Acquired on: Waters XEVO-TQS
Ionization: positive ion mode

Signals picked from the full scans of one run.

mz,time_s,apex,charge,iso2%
318.246,559,5.4e6,-,-
212.311,559,4.8e6,-,-
498.901,559,4.8e6,-,-
211.996,559,4.5e6,-,-
252.204,561,8.1e6,-,-
141.535,561,5.3e6,-,-
240.860,561,5.0e6,-,-
351.329,563,4.4e6,-,-
212.122,565,5.3e6,-,-
212.375,565,5.2e6,-,-
141.787,567,6.0e6,-,-
499.090,567,5.5e6,-,-
347.044,567,5.3e6,-,-
317.994,567,4.5e6,-,-
141.913,569,5.8e6,-,-
430.536,569,5.1e6,-,-
131.640,569,4.6e6,-,-
318.057,569,4.5e6,-,-
347.107,571,6.3e6,-,-
376.409,571,5.2e6,-,-
141.661,571,4.9e6,-,-
500.035,571,4.7e6,-,-
347.611,573,4.9e6,-,-
212.185,573,4.5e6,-,-
374.644,575,4.6e6,-,-
131.829,577,5.9e6,-,-
498.649,577,4.5e6,-,-
327.762,579,5.4e6,-,-
318.183,579,5.0e6,-,-
365.129,579,4.6e6,-,-
365.003,579,4.4e6,-,-
364.814,579,4.1e6,-,-
268.652,581,4.9e6,-,-
408.545,583,7.9e6,-,-
90.545,583,5.3e6,-,-
327.825,583,5.3e6,-,-
132.081,585,6.5e6,-,-
241.112,585,5.7e6,-,-
498.838,585,5.2e6,-,-
212.311,585,5.0e6,-,-
498.901,585,4.9e6,-,-
364.751,585,4.8e6,-,-
350.762,587,6.2e6,-,-
350.699,587,6.0e6,-,-
212.438,587,4.6e6,-,-
429.969,589,5.4e6,-,-
278.672,589,5.1e6,-,-
278.735,589,4.7e6,-,-
461.285,591,5.8e6,-,-
132.018,591,5.8e6,-,-
500.098,591,4.9e6,-,-
499.153,593,4.9e6,-,-
328.203,595,5.9e6,-,-
351.266,597,5.9e6,-,-
132.207,597,5.7e6,-,-
142.165,597,5.5e6,-,-
461.348,597,4.7e6,-,-
350.510,597,4.6e6,-,-
429.843,597,4.3e6,-,-
498.964,599,5.1e6,-,-
364.688,599,4.6e6,-,-
408.482,599,4.6e6,-,-
212.248,601,5.1e6,-,-
498.586,603,4.8e6,-,-
212.059,605,5.7e6,-,-
182.439,605,5.0e6,-,-
240.986,607,5.8e6,-,-
141.598,607,4.7e6,-,-
241.238,609,6.0e6,-,-
141.913,611,6.0e6,-,-
318.057,611,4.7e6,-,-
500.098,611,4.5e6,-,-
389.578,613,5.2e6,-,-
318.246,613,4.8e6,-,-
374.644,613,4.2e6,-,-
346.981,615,5.1e6,-,-
346.918,615,4.9e6,-,-
430.536,615,4.7e6,-,-
347.611,615,4.5e6,-,-
131.892,617,5.6e6,-,-
347.296,617,4.9e6,-,-
90.545,619,4.5e6,-,-
499.216,623,4.9e6,-,-
212.248,623,4.3e6,-,-
364.562,625,4.3e6,-,-
499.027,627,5.5e6,-,-
132.270,627,5.1e6,-,-
376.346,627,4.8e6,-,-
318.120,627,4.6e6,-,-
429.906,627,4.3e6,-,-
278.609,629,4.8e6,-,-
488.756,629,4.5e6,-,-
279.302,631,5.1e6,-,-
131.577,631,4.9e6,-,-
376.220,631,4.5e6,-,-
373.762,633,5.8e6,-,-
347.044,633,5.3e6,-,-
376.031,633,4.6e6,-,-
131.766,635,5.9e6,-,-
346.729,635,5.1e6,-,-
498.649,637,3.9e6,-,-
132.144,639,6.2e6,-,-
401.740,639,5.6e6,-,-
240.860,639,5.4e6,-,-
132.018,639,5.3e6,-,-
212.375,639,5.1e6,-,-
461.222,639,5.0e6,-,-
141.535,639,4.9e6,-,-
429.969,639,4.7e6,-,-
376.157,639,4.5e6,-,-
241.175,641,4.9e6,-,-
461.096,641,4.8e6,-,-
131.703,641,4.7e6,-,-
350.888,643,7.3e6,-,-
96.974,643,4.5e6,-,-
347.359,645,4.7e6,-,-
212.311,645,4.2e6,-,-
499.153,647,4.6e6,-,-
498.901,647,4.5e6,-,-
376.283,647,4.3e6,-,-
409.553,649,4.9e6,-,-
132.081,649,4.7e6,-,-
325.682,649,4.6e6,-,-
212.438,649,4.0e6,-,-
365.129,651,5.4e6,-,-
364.499,653,4.8e6,-,-
347.233,653,4.7e6,-,-
363.491,653,4.6e6,-,-
212.185,653,4.5e6,-,-
348.620,655,5.0e6,-,-
346.918,655,4.8e6,-,-
351.329,655,4.7e6,-,-
350.510,657,4.6e6,-,-
346.981,657,4.1e6,-,-
327.762,659,4.5e6,-,-
318.246,659,4.0e6,-,-
318.372,661,3.9e6,-,-
498.586,663,3.7e6,-,-
240.986,665,4.2e6,-,-
182.754,667,8.2e6,-,-
141.787,667,5.5e6,-,-
142.165,669,5.5e6,-,-
97.163,669,4.0e6,-,-
96.911,669,3.7e6,-,-
142.102,671,6.3e6,-,-
365.003,671,5.8e6,-,-
350.573,671,5.3e6,-,-
141.472,671,4.4e6,-,-
142.228,671,4.2e6,-,-
183.258,673,6.2e6,-,-
346.792,673,4.1e6,-,-
409.553,679,4.3e6,-,-
172.922,679,3.6e6,-,-
350.636,681,4.6e6,-,-
364.562,683,5.1e6,-,-
364.436,683,4.8e6,-,-
328.266,683,3.9e6,-,-
278.546,685,4.2e6,-,-
328.329,685,3.8e6,-,-
376.472,685,3.3e6,-,-
141.850,687,6.0e6,-,-
141.661,687,5.2e6,-,-
141.598,687,4.9e6,-,-
335.513,687,4.0e6,-,-
131.892,689,3.7e6,-,-
317.868,689,3.6e6,-,-
376.220,691,3.4e6,-,-
240.734,695,3.4e6,-,-
183.069,697,8.6e6,-,-
182.817,697,8.5e6,-,-
318.120,697,3.8e6,-,-
172.985,697,3.6e6,-,-
318.309,697,3.5e6,-,-
499.342,697,3.4e6,-,-
182.880,699,8.5e6,-,-
364.751,699,6.0e6,-,-
365.192,699,5.1e6,-,-
364.373,699,4.0e6,-,-
172.607,699,3.1e6,-,-
317.931,699,3.0e6,-,-
141.724,701,6.3e6,-,-
182.439,701,5.2e6,-,-
232.983,701,3.7e6,-,-
172.922,701,3.3e6,-,-
142.039,703,6.2e6,-,-
228.193,703,2.9e6,-,-
182.565,705,7.4e6,-,-
155.149,705,3.6e6,-,-
233.109,705,3.1e6,-,-
499.405,705,2.5e6,-,-
182.943,707,8.2e6,-,-
182.502,707,7.0e6,-,-
90.671,707,3.4e6,-,-
155.023,707,3.2e6,-,-
166.997,707,3.0e6,-,-
232.857,707,2.8e6,-,-
363.176,709,3.1e6,-,-
347.044,711,2.9e6,-,-
149.098,713,3.1e6,-,-
182.628,715,7.7e6,-,-
249.116,715,2.7e6,-,-
126.093,715,2.6e6,-,-
183.132,717,8.8e6,-,-
183.195,717,7.6e6,-,-
155.086,717,3.3e6,-,-
374.455,717,3.2e6,-,-
352.716,717,2.9e6,-,-
172.796,717,2.7e6,-,-
183.006,719,8.6e6,-,-
183.321,719,3.9e6,-,-
173.111,719,3.0e6,-,-
227.689,719,2.4e6,-,-
228.256,721,3.3e6,-,-
352.842,723,3.1e6,-,-
166.682,723,2.7e6,-,-
163.972,723,2.6e6,-,-
112.731,723,2.3e6,-,-
352.779,725,3.2e6,-,-
167.061,725,3.0e6,-,-
232.920,725,2.7e6,-,-
154.581,725,2.6e6,-,-
114.433,727,2.8e6,-,-
351.392,727,2.6e6,-,-
335.450,727,2.2e6,-,-
182.691,729,7.7e6,-,-
317.931,729,3.2e6,-,-
182.375,729,2.8e6,-,-
249.053,729,2.7e6,-,-
352.527,729,2.6e6,-,-
155.212,729,2.3e6,-,-
154.834,731,3.0e6,-,-
142.291,731,2.6e6,-,-
172.607,731,2.5e6,-,-
138.068,731,2.2e6,-,-
348.620,733,3.2e6,-,-
248.990,733,3.1e6,-,-
173.174,733,2.9e6,-,-
166.871,733,2.6e6,-,-
166.745,733,2.5e6,-,-
353.220,735,3.7e6,-,-
154.707,735,2.7e6,-,-
317.742,735,2.6e6,-,-
318.498,735,2.1e6,-,-
154.771,737,3.2e6,-,-
233.235,739,2.9e6,-,-
172.922,739,2.9e6,-,-
115.063,739,2.2e6,-,-
373.888,739,1.9e6,-,-
248.801,741,2.9e6,-,-
318.814,743,2.2e6,-,-
164.098,743,1.8e6,-,-
281.949,743,1.8e6,-,-
248.927,745,3.1e6,-,-
149.224,745,2.7e6,-,-
148.657,745,2.5e6,-,-
241.995,745,2.3e6,-,-
193.783,745,2.2e6,-,-
163.720,745,2.0e6,-,-
164.161,747,2.5e6,-,-
381.198,747,2.0e6,-,-
251.006,747,1.9e6,-,-
170.905,749,2.5e6,-,-
319.255,749,2.3e6,-,-
137.627,749,2.1e6,-,-
242.247,749,1.8e6,-,-
193.972,749,1.7e6,-,-
318.624,753,2.2e6,-,-
166.619,753,1.8e6,-,-
380.946,753,1.7e6,-,-
155.275,757,2.1e6,-,-
232.794,757,1.9e6,-,-
232.857,759,2.2e6,-,-
267.139,759,1.6e6,-,-
282.075,761,2.1e6,-,-
281.760,761,1.9e6,-,-
132.396,763,3.0e6,-,-
248.675,763,2.7e6,-,-
319.192,763,2.3e6,-,-
242.310,763,1.9e6,-,-
316.860,765,8.7e6,2,-
316.923,765,8.2e6,2,-
317.049,765,7.7e6,-,-
316.986,765,7.7e6,-,-
319.129,765,3.2e6,-,-
282.327,765,2.8e6,-,-
325.052,765,2.8e6,-,-
149.287,765,2.4e6,-,-
325.304,765,2.3e6,-,-
281.697,765,2.2e6,-,-
319.003,765,2.1e6,-,-
376.535,765,1.9e6,-,-
364.940,767,5.4e6,2,-
279.365,767,4.5e6,-,-
131.577,767,3.9e6,-,-
317.994,767,3.9e6,-,-
282.264,767,2.8e6,-,-
364.310,767,2.8e6,-,-
317.175,769,8.5e6,-,-
316.797,769,7.7e6,-,-
317.238,769,7.6e6,-,-
316.608,769,7.1e6,-,-
316.671,769,7.1e6,-,-
317.301,769,7.1e6,-,-
316.734,769,6.5e6,-,-
252.015,769,6.4e6,-,-
131.892,769,6.2e6,-,-
316.545,769,6.1e6,-,-
131.955,769,5.8e6,-,-
131.829,769,5.7e6,-,-
131.766,769,5.7e6,-,-
132.081,769,5.7e6,-,-
131.640,769,5.5e6,-,-
364.877,769,5.5e6,-,-
132.270,769,5.5e6,-,-
132.018,769,5.3e6,-,-
252.330,769,5.2e6,-,-
364.625,769,5.2e6,-,-
252.267,769,4.9e6,-,-
131.703,769,4.6e6,-,-
498.838,769,4.5e6,2,-
132.333,769,4.3e6,-,-
499.216,769,4.2e6,-,-
498.775,769,4.0e6,-,-
498.586,769,3.8e6,-,-
353.031,769,3.3e6,-,-
353.157,769,3.3e6,-,-
498.460,769,2.8e6,-,-
227.689,769,2.7e6,-,-
324.800,769,2.5e6,-,-
325.178,769,2.4e6,-,-
320.263,769,2.4e6,-,-
381.072,769,2.3e6,-,-
113.487,769,1.9e6,-,-
317.112,771,7.4e6,2,-
251.763,771,6.6e6,-,-
251.952,771,6.0e6,-,-
499.027,771,5.5e6,-,-
252.141,771,5.5e6,-,-
364.688,771,5.3e6,-,-
132.144,771,5.1e6,-,-
132.207,771,5.0e6,-,-
251.826,771,4.8e6,-,-
499.153,771,4.8e6,-,-
251.889,771,4.7e6,-,-
316.482,771,4.6e6,-,-
252.204,771,4.6e6,-,-
251.700,771,4.6e6,-,-
365.255,771,4.4e6,-,-
498.901,771,4.4e6,-,-
252.393,771,4.0e6,-,-
498.523,771,3.8e6,-,-
251.574,771,3.4e6,-,-
227.878,771,3.1e6,-,-
164.035,771,3.0e6,-,-
251.511,771,2.8e6,-,-
317.490,771,2.6e6,-,-
164.161,771,2.5e6,-,-
365.066,773,5.8e6,-,-
252.078,773,5.7e6,-,-
364.814,773,5.4e6,-,-
251.637,773,4.1e6,-,-
228.067,773,3.7e6,-,-
228.319,773,3.2e6,-,-
227.752,773,3.2e6,-,-
149.224,773,3.2e6,-,-
148.972,773,3.0e6,-,-
278.483,775,3.1e6,-,-
148.909,775,3.0e6,-,-
375.779,775,2.8e6,-,-
239.852,779,1.8e7,-,-
408.860,779,8.6e6,-,-
240.608,779,8.5e6,-,-
409.364,779,8.5e6,-,-
90.986,779,8.5e6,-,-
408.797,779,8.3e6,-,-
409.049,779,8.1e6,2,-
409.427,779,7.9e6,-,-
409.301,779,7.9e6,-,-
409.238,779,7.9e6,-,-
409.175,779,7.3e6,-,-
90.608,779,6.7e6,-,-
91.364,779,5.2e6,-,-
240.293,781,2.1e7,-,-
240.419,781,2.1e7,-,-
326.312,781,1.3e7,-,-
326.186,781,1.3e7,-,-
325.934,781,1.3e7,-,-
325.997,781,1.3e7,-,-
268.463,781,1.3e7,-,-
268.148,781,1.2e7,-,-
267.833,781,1.0e7,-,-
90.923,781,8.7e6,-,-
90.860,781,8.5e6,-,-
402.244,781,8.5e6,-,-
409.112,781,7.9e6,-,-
408.734,781,7.6e6,-,-
408.608,781,6.7e6,-,-
335.450,781,6.0e6,-,-
366.957,781,5.1e6,-,-
371.053,781,4.1e6,-,-
